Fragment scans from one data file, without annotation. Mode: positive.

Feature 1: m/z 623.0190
m/e & Abund \\
117.842 & 4 \\
174.979 & 5 \\
198.998 & 5 \\
214.972 & 27 \\
238.225 & 5 \\
241.804 & 5 \\
244.854 & 4 \\
335.014 & 4 \\
349.029 & 9 \\
350.987 & 100 \\
351.991 & 6 \\
367.893 & 5 \\
485.995 & 7 \\
486.047 & 7 \\
487.003 & 96 \\
571.106 & 5 \\
592.988 & 5 \\
623.019 & 74 \\

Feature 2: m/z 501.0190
m/e & Abund \\
157.076 & 6 \\
162.908 & 6 \\
214.972 & 39 \\
214.974 & 6 \\
227.979 & 8 \\
228.987 & 9 \\
275.255 & 6 \\
286.021 & 6 \\
326.914 & 7 \\
350.987 & 45 \\
365.003 & 78 \\
386.105 & 6 \\
414.722 & 6 \\
416.278 & 6 \\
472.197 & 6 \\
477.493 & 6 \\
486.749 & 6 \\
501.019 & 100 \\

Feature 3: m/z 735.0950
m/e & Abund \\
159.006 & 13 \\
238.296 & 3 \\
281.048 & 3 \\
312.022 & 4 \\
313.031 & 7 \\
407.379 & 4 \\
449.047 & 18 \\
462.055 & 5 \\
463.063 & 33 \\
516.618 & 3 \\
584.055 & 4 \\
585.063 & 13 \\
599.078 & 17 \\
625.521 & 4 \\
655.212 & 4 \\
685.693 & 3 \\
710.544 & 4 \\
735.094 & 100 \\

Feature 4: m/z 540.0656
m/e & Abund \\
154.977 & 7 \\
159.006 & 34 \\
204.760 & 7 \\
268.034 & 52 \\
270.733 & 7 \\
323.294 & 7 \\
337.003 & 7 \\
346.203 & 7 \\
389.947 & 7 \\
403.975 & 11 \\
404.050 & 82 \\
405.058 & 12 \\
430.149 & 7 \\
439.854 & 6 \\
468.203 & 7 \\
491.892 & 9 \\
511.964 & 7 \\
540.065 & 100 \\

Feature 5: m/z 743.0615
m/e & Abund \\
123.139 & 6 \\
151.957 & 6 \\
198.998 & 8 \\
237.282 & 6 \\
237.284 & 9 \\
274.209 & 6 \\
335.013 & 38 \\
345.711 & 5 \\
355.190 & 6 \\
385.819 & 5 \\
401.338 & 5 \\
470.022 & 8 \\
471.029 & 47 \\
530.244 & 6 \\
607.045 & 59 \\
658.766 & 6 \\
702.077 & 6 \\
743.060 & 100 \\

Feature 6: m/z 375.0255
m/e & Abund \\
104.097 & 4 \\
127.101 & 4 \\
144.096 & 4 \\
157.854 & 4 \\
162.037 & 4 \\
199.896 & 5 \\
208.900 & 4 \\
221.079 & 4 \\
224.994 & 8 \\
226.256 & 4 \\
238.952 & 5 \\
239.031 & 6 \\
240.039 & 8 \\
256.948 & 7 \\
288.783 & 4 \\
303.105 & 5 \\
331.049 & 4 \\
375.025 & 100 \\

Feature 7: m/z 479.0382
m/e & Abund \\
117.011 & 14 \\
124.004 & 12 \\
135.996 & 16 \\
194.842 & 13 \\
243.249 & 15 \\
258.026 & 14 \\
281.912 & 14 \\
301.732 & 13 \\
319.393 & 13 \\
321.345 & 15 \\
348.017 & 16 \\
358.838 & 17 \\
400.362 & 14 \\
409.034 & 15 \\
411.452 & 14 \\
437.837 & 15 \\
442.411 & 15 \\
479.037 & 100 \\

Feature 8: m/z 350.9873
m/e & Abund \\
125.126 & 5 \\
125.133 & 6 \\
132.935 & 6 \\
134.922 & 7 \\
156.047 & 6 \\
171.808 & 6 \\
183.955 & 6 \\
188.911 & 6 \\
192.214 & 6 \\
198.998 & 11 \\
214.972 & 100 \\
276.790 & 6 \\
327.169 & 7 \\
334.031 & 7 \\
350.987 & 33 \\

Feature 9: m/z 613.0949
m/e & Abund \\
173.021 & 26 \\
227.183 & 8 \\
282.322 & 8 \\
295.886 & 7 \\
312.340 & 7 \\
327.047 & 32 \\
364.168 & 7 \\
415.413 & 8 \\
430.403 & 8 \\
457.710 & 7 \\
463.063 & 54 \\
477.078 & 25 \\
501.604 & 7 \\
503.216 & 7 \\
509.592 & 7 \\
529.191 & 7 \\
607.146 & 7 \\
613.094 & 100 \\

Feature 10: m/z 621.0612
m/e & Abund \\
197.990 & 5 \\
198.998 & 75 \\
213.013 & 19 \\
213.964 & 6 \\
214.049 & 5 \\
238.239 & 7 \\
238.242 & 6 \\
262.979 & 5 \\
335.013 & 100 \\
349.029 & 82 \\
349.979 & 8 \\
456.032 & 6 \\
471.029 & 62 \\
485.044 & 82 \\
491.174 & 6 \\
505.346 & 5 \\
529.910 & 5 \\
621.061 & 55 \\

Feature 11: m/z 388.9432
m/e & Abund \\
138.180 & 13 \\
140.831 & 16 \\
162.837 & 13 \\
193.967 & 12 \\
227.923 & 13 \\
233.877 & 12 \\
239.010 & 63 \\
252.927 & 100 \\
268.972 & 13 \\
272.084 & 17 \\
274.297 & 14 \\
290.332 & 15 \\
302.288 & 12 \\
309.035 & 12 \\
324.037 & 16 \\
338.123 & 13 \\
386.330 & 12 \\
388.943 & 13 \\

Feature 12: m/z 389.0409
m/e & Abund \\
101.054 & 3 \\
103.099 & 3 \\
128.922 & 3 \\
134.836 & 3 \\
141.096 & 3 \\
150.189 & 3 \\
153.894 & 3 \\
191.811 & 3 \\
207.949 & 3 \\
232.147 & 3 \\
239.009 & 22 \\
252.927 & 12 \\
263.706 & 3 \\
270.176 & 3 \\
285.771 & 3 \\
303.703 & 3 \\
353.371 & 3 \\
389.040 & 100 \\

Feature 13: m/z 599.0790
m/e & Abund \\
117.943 & 3 \\
126.993 & 3 \\
159.006 & 11 \\
173.021 & 12 \\
224.875 & 3 \\
240.913 & 3 \\
295.866 & 3 \\
305.082 & 3 \\
309.036 & 5 \\
327.047 & 17 \\
338.716 & 3 \\
353.369 & 3 \\
449.047 & 16 \\
463.063 & 34 \\
491.245 & 3 \\
520.950 & 3 \\
575.874 & 3 \\
599.079 & 100 \\

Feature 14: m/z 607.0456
m/e & Abund \\
158.990 & 4 \\
197.990 & 16 \\
198.998 & 67 \\
216.156 & 4 \\
271.237 & 4 \\
292.017 & 5 \\
323.758 & 4 \\
335.013 & 100 \\
336.016 & 6 \\
383.307 & 5 \\
399.804 & 4 \\
430.210 & 4 \\
437.055 & 4 \\
471.029 & 40 \\
507.489 & 4 \\
531.997 & 4 \\
552.121 & 4 \\
607.045 & 27 \\

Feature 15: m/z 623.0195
m/e & Abund \\
198.998 & 18 \\
213.964 & 11 \\
214.972 & 23 \\
335.013 & 5 \\
350.987 & 100 \\
487.003 & 39 \\
623.018 & 12 \\

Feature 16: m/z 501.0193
m/e & Abund \\
194.115 & 3 \\
214.972 & 23 \\
228.987 & 14 \\
238.064 & 4 \\
267.304 & 3 \\
300.757 & 3 \\
325.976 & 4 \\
332.318 & 3 \\
350.987 & 40 \\
351.990 & 6 \\
363.995 & 3 \\
365.003 & 62 \\
366.007 & 4 \\
478.914 & 3 \\
490.843 & 4 \\
491.235 & 3 \\
497.819 & 4 \\
501.018 & 100 \\

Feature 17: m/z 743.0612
m/e & Abund \\
198.998 & 8 \\
317.729 & 4 \\
335.013 & 51 \\
471.029 & 100 \\
472.032 & 7 \\
496.108 & 4 \\
570.716 & 4 \\
607.045 & 56 \\
687.619 & 4 \\
689.805 & 4 \\
716.334 & 5 \\
732.178 & 5 \\
743.060 & 68 \\

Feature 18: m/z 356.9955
m/e & Abund \\
219.972 & 16 \\
220.979 & 100 \\
356.995 & 39 \\

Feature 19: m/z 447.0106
m/e & Abund \\
127.160 & 4 \\
159.005 & 9 \\
173.021 & 4 \\
174.979 & 31 \\
176.008 & 16 \\
248.792 & 4 \\
285.235 & 4 \\
296.024 & 8 \\
310.039 & 7 \\
310.044 & 5 \\
310.994 & 100 \\
311.051 & 4 \\
312.023 & 18 \\
324.966 & 4 \\
337.851 & 4 \\
412.472 & 5 \\
447.010 & 51 \\

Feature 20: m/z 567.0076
m/e & Abund \\
118.087 & 8 \\
159.005 & 30 \\
182.075 & 8 \\
182.947 & 8 \\
198.248 & 7 \\
265.098 & 7 \\
269.096 & 7 \\
284.024 & 8 \\
295.021 & 52 \\
303.906 & 7 \\
352.016 & 7 \\
365.881 & 7 \\
389.368 & 7 \\
431.036 & 100 \\
454.999 & 7 \\
460.856 & 8 \\
462.464 & 9 \\
511.051 & 8 \\

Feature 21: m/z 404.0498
m/e & Abund \\
153.195 & 7 \\
159.005 & 25 \\
163.875 & 7 \\
165.901 & 6 \\
220.932 & 6 \\
244.791 & 6 \\
252.927 & 7 \\
258.850 & 6 \\
267.026 & 12 \\
268.034 & 100 \\
269.042 & 8 \\
287.969 & 8 \\
294.272 & 6 \\
311.905 & 6 \\
314.309 & 8 \\
362.304 & 7 \\
395.877 & 7 \\
404.050 & 26 \\

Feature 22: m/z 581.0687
m/e & Abund \\
115.023 & 6 \\
122.123 & 6 \\
159.006 & 13 \\
173.021 & 8 \\
245.967 & 6 \\
259.107 & 6 \\
295.021 & 23 \\
309.036 & 25 \\
313.278 & 7 \\
322.134 & 6 \\
334.776 & 7 \\
431.037 & 39 \\
445.052 & 100 \\
474.097 & 6 \\
496.249 & 6 \\
513.837 & 7 \\
514.169 & 7 \\
581.068 & 89 \\

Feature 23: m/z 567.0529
m/e & Abund \\
159.005 & 12 \\
230.795 & 5 \\
295.021 & 30 \\
295.347 & 5 \\
363.666 & 5 \\
390.999 & 8 \\
396.706 & 5 \\
412.962 & 5 \\
414.786 & 6 \\
429.093 & 6 \\
431.036 & 96 \\
432.040 & 8 \\
483.242 & 6 \\
491.174 & 6 \\
513.666 & 6 \\
529.650 & 6 \\
540.591 & 6 \\
567.052 & 100 \\

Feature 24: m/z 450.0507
m/e & Abund \\
159.005 & 80 \\
160.009 & 5 \\
177.016 & 14 \\
295.021 & 23 \\
313.031 & 100 \\
314.034 & 30 \\
450.050 & 56 \\

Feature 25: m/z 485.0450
m/e & Abund \\
197.990 & 5 \\
198.998 & 100 \\
212.005 & 6 \\
212.956 & 5 \\
213.013 & 36 \\
335.013 & 48 \\
349.029 & 71 \\
485.045 & 43 \\

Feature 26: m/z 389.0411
m/e & Abund \\
119.841 & 3 \\
152.180 & 3 \\
155.153 & 3 \\
193.038 & 3 \\
235.290 & 3 \\
239.010 & 3 \\
252.769 & 3 \\
252.927 & 24 \\
254.761 & 3 \\
257.810 & 3 \\
263.999 & 3 \\
264.135 & 3 \\
291.971 & 3 \\
292.791 & 3 \\
308.358 & 3 \\
332.382 & 3 \\
371.271 & 3 \\
389.041 & 100 \\

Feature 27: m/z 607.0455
m/e & Abund \\
197.990 & 11 \\
198.998 & 42 \\
335.013 & 100 \\
471.029 & 54 \\
607.045 & 59 \\

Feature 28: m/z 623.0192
m/e & Abund \\
213.964 & 3 \\
214.972 & 4 \\
238.222 & 3 \\
238.225 & 3 \\
279.792 & 2 \\
329.844 & 3 \\
336.016 & 3 \\
349.979 & 3 \\
350.987 & 36 \\
458.814 & 3 \\
481.880 & 3 \\
486.048 & 4 \\
487.003 & 47 \\
488.006 & 3 \\
530.383 & 3 \\
599.116 & 3 \\
618.795 & 3 \\
623.018 & 100 \\

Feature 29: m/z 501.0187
m/e & Abund \\
125.119 & 6 \\
165.964 & 6 \\
213.964 & 7 \\
214.971 & 56 \\
217.224 & 6 \\
223.846 & 5 \\
228.987 & 20 \\
280.811 & 6 \\
309.685 & 5 \\
345.808 & 5 \\
350.987 & 62 \\
357.269 & 5 \\
365.003 & 100 \\
396.912 & 5 \\
415.695 & 6 \\
480.035 & 6 \\
482.472 & 6 \\
501.018 & 80 \\

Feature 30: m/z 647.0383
m/e & Abund \\
198.998 & 10 \\
207.920 & 5 \\
219.972 & 8 \\
220.980 & 32 \\
238.072 & 9 \\
291.024 & 5 \\
335.013 & 36 \\
343.806 & 5 \\
355.987 & 18 \\
356.995 & 100 \\
384.855 & 6 \\
442.087 & 5 \\
496.688 & 5 \\
511.021 & 6 \\
511.040 & 6 \\
570.427 & 5 \\
579.732 & 7 \\
647.037 & 36 \\

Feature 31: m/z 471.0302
m/e & Abund \\
197.990 & 10 \\
198.998 & 95 \\
335.013 & 100 \\
336.016 & 8 \\
471.029 & 71 \\

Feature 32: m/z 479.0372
m/e & Abund \\
100.940 & 18 \\
112.975 & 21 \\
124.157 & 18 \\
140.884 & 18 \\
141.933 & 21 \\
173.021 & 26 \\
187.836 & 18 \\
189.940 & 18 \\
212.960 & 18 \\
286.039 & 19 \\
301.799 & 20 \\
315.224 & 21 \\
375.262 & 18 \\
390.686 & 18 \\
399.702 & 19 \\
419.255 & 26 \\
444.399 & 20 \\
479.036 & 100 \\

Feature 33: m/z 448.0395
m/e & Abund \\
159.005 & 100 \\
176.008 & 41 \\
177.016 & 9 \\
194.885 & 4 \\
295.020 & 6 \\
299.249 & 4 \\
312.023 & 31 \\
313.031 & 27 \\
328.149 & 4 \\
347.766 & 5 \\
371.092 & 4 \\
448.039 & 17 \\

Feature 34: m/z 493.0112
m/e & Abund \\
219.972 & 9 \\
220.979 & 46 \\
244.923 & 7 \\
252.287 & 7 \\
294.226 & 7 \\
295.701 & 7 \\
305.859 & 7 \\
306.173 & 7 \\
316.317 & 7 \\
347.882 & 7 \\
356.995 & 100 \\
358.085 & 9 \\
367.263 & 7 \\
395.374 & 7 \\
403.003 & 7 \\
422.001 & 8 \\
434.298 & 7 \\
493.010 & 14 \\

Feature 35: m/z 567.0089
m/e & Abund \\
106.021 & 8 \\
130.873 & 7 \\
159.005 & 26 \\
178.043 & 7 \\
221.829 & 8 \\
291.985 & 7 \\
295.021 & 15 \\
339.734 & 7 \\
385.718 & 7 \\
428.686 & 7 \\
431.036 & 100 \\
436.494 & 7 \\
465.345 & 7 \\
488.474 & 8 \\
491.176 & 7 \\
506.346 & 7 \\
520.976 & 6 \\
557.175 & 7 \\

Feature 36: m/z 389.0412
m/e & Abund \\
115.989 & 3 \\
150.852 & 3 \\
162.213 & 4 \\
191.787 & 3 \\
195.059 & 3 \\
231.275 & 3 \\
233.108 & 3 \\
251.114 & 4 \\
252.927 & 39 \\
259.273 & 3 \\
267.197 & 3 \\
290.910 & 3 \\
297.103 & 4 \\
304.964 & 3 \\
345.349 & 3 \\
358.067 & 3 \\
369.238 & 3 \\
389.041 & 100 \\

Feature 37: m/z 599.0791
m/e & Abund \\
141.872 & 6 \\
159.006 & 83 \\
173.021 & 33 \\
268.981 & 6 \\
306.939 & 5 \\
313.031 & 10 \\
327.047 & 24 \\
327.189 & 5 \\
366.255 & 6 \\
396.662 & 5 \\
398.076 & 5 \\
426.342 & 5 \\
449.047 & 6 \\
463.063 & 37 \\
464.466 & 6 \\
488.880 & 6 \\
513.329 & 6 \\
599.079 & 100 \\

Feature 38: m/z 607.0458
m/e & Abund \\
197.990 & 8 \\
198.998 & 64 \\
283.136 & 4 \\
312.377 & 4 \\
335.013 & 100 \\
338.821 & 5 \\
358.181 & 4 \\
471.029 & 45 \\
495.252 & 4 \\
500.191 & 4 \\
526.905 & 4 \\
607.045 & 53 \\

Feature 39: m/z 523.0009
m/e & Abund \\
121.929 & 24 \\
153.993 & 22 \\
155.961 & 20 \\
190.107 & 19 \\
195.963 & 24 \\
225.056 & 19 \\
268.277 & 22 \\
280.970 & 21 \\
315.261 & 20 \\
350.261 & 20 \\
372.969 & 20 \\
412.477 & 19 \\
418.435 & 19 \\
461.266 & 22 \\
467.713 & 23 \\
489.133 & 25 \\
509.140 & 21 \\
523.000 & 100 \\

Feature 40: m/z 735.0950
m/e & Abund \\
159.006 & 25 \\
197.814 & 7 \\
232.287 & 7 \\
253.042 & 7 \\
309.036 & 11 \\
327.047 & 15 \\
384.303 & 8 \\
398.698 & 7 \\
433.271 & 7 \\
449.047 & 27 \\
462.202 & 7 \\
463.062 & 14 \\
464.065 & 9 \\
512.579 & 8 \\
585.063 & 30 \\
599.078 & 38 \\
726.132 & 8 \\
735.094 & 100 \\

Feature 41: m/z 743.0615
m/e & Abund \\
198.998 & 35 \\
281.753 & 6 \\
312.662 & 6 \\
334.006 & 7 \\
335.013 & 83 \\
341.751 & 7 \\
443.660 & 6 \\
471.029 & 100 \\
476.771 & 6 \\
494.853 & 6 \\
570.671 & 6 \\
593.529 & 6 \\
607.046 & 54 \\
608.046 & 6 \\
662.849 & 6 \\
680.880 & 7 \\
739.329 & 6 \\
743.060 & 79 \\

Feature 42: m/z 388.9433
m/e & Abund \\
106.092 & 11 \\
134.142 & 11 \\
134.868 & 11 \\
144.943 & 11 \\
153.987 & 12 \\
163.122 & 11 \\
164.046 & 13 \\
172.137 & 11 \\
239.009 & 14 \\
252.924 & 16 \\
252.927 & 100 \\
259.740 & 11 \\
266.969 & 11 \\
282.815 & 12 \\
331.165 & 11 \\
349.217 & 12 \\
373.116 & 11 \\
379.845 & 13 \\

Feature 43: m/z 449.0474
m/e & Abund \\
154.055 & 5 \\
159.006 & 59 \\
176.008 & 9 \\
177.016 & 6 \\
222.167 & 5 \\
256.756 & 5 \\
274.080 & 6 \\
295.021 & 9 \\
303.688 & 5 \\
311.137 & 5 \\
313.031 & 54 \\
319.228 & 5 \\
320.735 & 5 \\
358.073 & 5 \\
360.776 & 6 \\
369.036 & 5 \\
391.136 & 5 \\
449.047 & 100 \\

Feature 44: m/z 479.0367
m/e & Abund \\
126.978 & 12 \\
149.909 & 13 \\
158.893 & 13 \\
159.210 & 12 \\
162.188 & 13 \\
179.783 & 14 \\
193.816 & 13 \\
278.087 & 13 \\
342.013 & 15 \\
343.041 & 13 \\
346.270 & 13 \\
383.035 & 15 \\
403.696 & 13 \\
405.040 & 15 \\
423.778 & 13 \\
451.514 & 13 \\
467.070 & 15 \\
479.036 & 100 \\

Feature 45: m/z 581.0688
m/e & Abund \\
159.006 & 6 \\
173.021 & 8 \\
194.980 & 6 \\
295.021 & 12 \\
341.151 & 6 \\
405.014 & 7 \\
411.714 & 6 \\
427.693 & 6 \\
431.037 & 11 \\
445.052 & 48 \\
447.819 & 6 \\
463.080 & 6 \\
472.425 & 6 \\
478.872 & 6 \\
479.900 & 6 \\
531.711 & 6 \\
570.650 & 6 \\
581.068 & 100 \\

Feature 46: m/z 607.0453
m/e & Abund \\
117.953 & 5 \\
146.187 & 5 \\
159.005 & 5 \\
164.140 & 5 \\
182.847 & 5 \\
191.079 & 4 \\
197.990 & 24 \\
198.998 & 88 \\
262.704 & 5 \\
310.207 & 5 \\
335.013 & 100 \\
336.016 & 5 \\
391.837 & 5 \\
392.126 & 5 \\
462.020 & 5 \\
471.029 & 76 \\
501.111 & 5 \\
607.044 & 22 \\

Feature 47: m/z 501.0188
m/e & Abund \\
118.122 & 5 \\
156.182 & 5 \\
173.192 & 5 \\
182.021 & 6 \\
187.034 & 5 \\
211.101 & 5 \\
214.971 & 39 \\
228.987 & 11 \\
251.265 & 5 \\
325.685 & 5 \\
350.987 & 45 \\
358.108 & 5 \\
365.002 & 79 \\
403.185 & 5 \\
446.219 & 5 \\
481.297 & 5 \\
497.078 & 5 \\
501.018 & 100 \\

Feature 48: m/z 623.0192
m/e & Abund \\
214.971 & 22 \\
238.199 & 4 \\
335.013 & 11 \\
336.016 & 5 \\
350.987 & 100 \\
351.990 & 5 \\
486.048 & 10 \\
487.003 & 49 \\
488.006 & 12 \\
623.018 & 47 \\

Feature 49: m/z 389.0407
m/e & Abund \\
106.063 & 4 \\
140.876 & 5 \\
239.010 & 21 \\
240.792 & 5 \\
246.993 & 4 \\
252.927 & 48 \\
254.982 & 5 \\
256.237 & 5 \\
258.806 & 5 \\
259.290 & 5 \\
266.163 & 5 \\
292.295 & 5 \\
296.277 & 4 \\
315.984 & 7 \\
341.885 & 5 \\
359.331 & 6 \\
362.844 & 5 \\
389.040 & 100 \\

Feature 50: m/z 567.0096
m/e & Abund \\
126.139 & 7 \\
159.005 & 28 \\
224.162 & 7 \\
247.776 & 6 \\
251.952 & 6 \\
291.785 & 6 \\
295.020 & 12 \\
306.684 & 7 \\
316.924 & 7 \\
319.718 & 6 \\
365.246 & 8 \\
426.854 & 7 \\
431.036 & 100 \\
471.174 & 6 \\
472.887 & 6 \\
492.849 & 7 \\
532.131 & 6 \\
562.794 & 8 \\

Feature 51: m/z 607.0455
m/e & Abund \\
197.990 & 10 \\
198.998 & 30 \\
335.013 & 99 \\
336.016 & 8 \\
470.021 & 8 \\
471.029 & 84 \\
472.032 & 14 \\
607.045 & 100 \\

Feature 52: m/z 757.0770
m/e & Abund \\
198.998 & 9 \\
335.013 & 36 \\
349.029 & 19 \\
375.455 & 6 \\
425.404 & 6 \\
441.921 & 6 \\
471.029 & 38 \\
472.031 & 6 \\
485.044 & 37 \\
486.840 & 6 \\
607.044 & 7 \\
621.060 & 26 \\
627.479 & 7 \\
665.848 & 6 \\
682.612 & 6 \\
692.240 & 6 \\
745.624 & 6 \\
757.076 & 100 \\

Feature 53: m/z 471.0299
m/e & Abund \\
197.990 & 5 \\
198.998 & 53 \\
335.014 & 100 \\
336.017 & 5 \\
471.030 & 66 \\

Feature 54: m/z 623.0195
m/e & Abund \\
134.892 & 4 \\
140.069 & 7 \\
147.105 & 4 \\
196.884 & 4 \\
205.854 & 4 \\
210.169 & 4 \\
214.971 & 5 \\
225.793 & 4 \\
241.232 & 4 \\
242.221 & 4 \\
276.781 & 4 \\
335.013 & 7 \\
350.987 & 91 \\
446.121 & 4 \\
487.003 & 66 \\
539.928 & 4 \\
623.019 & 100 \\

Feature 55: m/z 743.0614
m/e & Abund \\
165.196 & 5 \\
183.023 & 5 \\
197.990 & 7 \\
198.998 & 59 \\
275.266 & 5 \\
335.013 & 100 \\
338.699 & 5 \\
433.475 & 5 \\
471.029 & 36 \\
482.497 & 6 \\
489.026 & 6 \\
546.884 & 7 \\
602.581 & 5 \\
607.044 & 27 \\
616.212 & 5 \\
695.023 & 5 \\
733.210 & 5 \\
743.060 & 42 \\

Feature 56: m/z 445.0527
m/e & Abund \\
101.894 & 4 \\
110.095 & 5 \\
110.899 & 4 \\
124.157 & 6 \\
143.978 & 5 \\
159.006 & 10 \\
163.835 & 4 \\
173.021 & 39 \\
236.125 & 5 \\
258.144 & 5 \\
275.008 & 5 \\
295.021 & 40 \\
309.036 & 50 \\
357.913 & 5 \\
414.935 & 5 \\
415.495 & 5 \\
419.071 & 5 \\
445.052 & 100 \\

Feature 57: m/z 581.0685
m/e & Abund \\
181.046 & 6 \\
196.105 & 6 \\
223.052 & 5 \\
234.285 & 5 \\
255.286 & 5 \\
265.267 & 6 \\
357.075 & 6 \\
375.766 & 5 \\
405.858 & 6 \\
406.918 & 5 \\
413.873 & 5 \\
431.036 & 10 \\
444.803 & 5 \\
445.052 & 45 \\
451.466 & 5 \\
491.138 & 5 \\
517.253 & 6 \\
581.068 & 100 \\

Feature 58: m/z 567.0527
m/e & Abund \\
116.148 & 4 \\
159.005 & 7 \\
168.141 & 4 \\
207.109 & 4 \\
251.031 & 6 \\
283.996 & 4 \\
295.021 & 23 \\
407.469 & 4 \\
418.172 & 4 \\
431.036 & 77 \\
454.386 & 4 \\
457.325 & 4 \\
471.330 & 4 \\
479.824 & 4 \\
489.035 & 4 \\
491.186 & 5 \\
493.180 & 4 \\
567.052 & 100 \\

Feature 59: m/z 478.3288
m/e & Abund \\
103.864 & 4 \\
135.840 & 4 \\
194.008 & 4 \\
203.077 & 4 \\
211.217 & 4 \\
240.140 & 4 \\
284.879 & 4 \\
291.871 & 4 \\
310.014 & 4 \\
342.066 & 4 \\
344.174 & 5 \\
350.407 & 4 \\
377.190 & 5 \\
380.947 & 4 \\
386.243 & 4 \\
389.724 & 4 \\
420.671 & 4 \\
478.328 & 100 \\

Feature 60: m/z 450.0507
m/e & Abund \\
159.005 & 100 \\
160.009 & 14 \\
177.016 & 13 \\
295.021 & 21 \\
313.031 & 59 \\
314.034 & 19 \\
450.050 & 42 \\

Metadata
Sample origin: Bathymodiolus puteoserpentis
Study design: On-tissue MALDI imaging MS/MS of cryosections from the deep-sea mussel Bathymodiolus puteoserpentis and its intracellular symbiotic bacteria. The assay supports annotation of host and symbiont metabolites within the metaFISH spatial metabolomics pipeline. No treatment groups are compared.
Method: AP-MALDI imaging, DHB matrix, positive mode
Study: MetaboLights MTBLS805 - GNPS Spatial metabolomics of in situ, host-microbe interactions (On-tissue MALDI imaging MS/MS assay)
Accession: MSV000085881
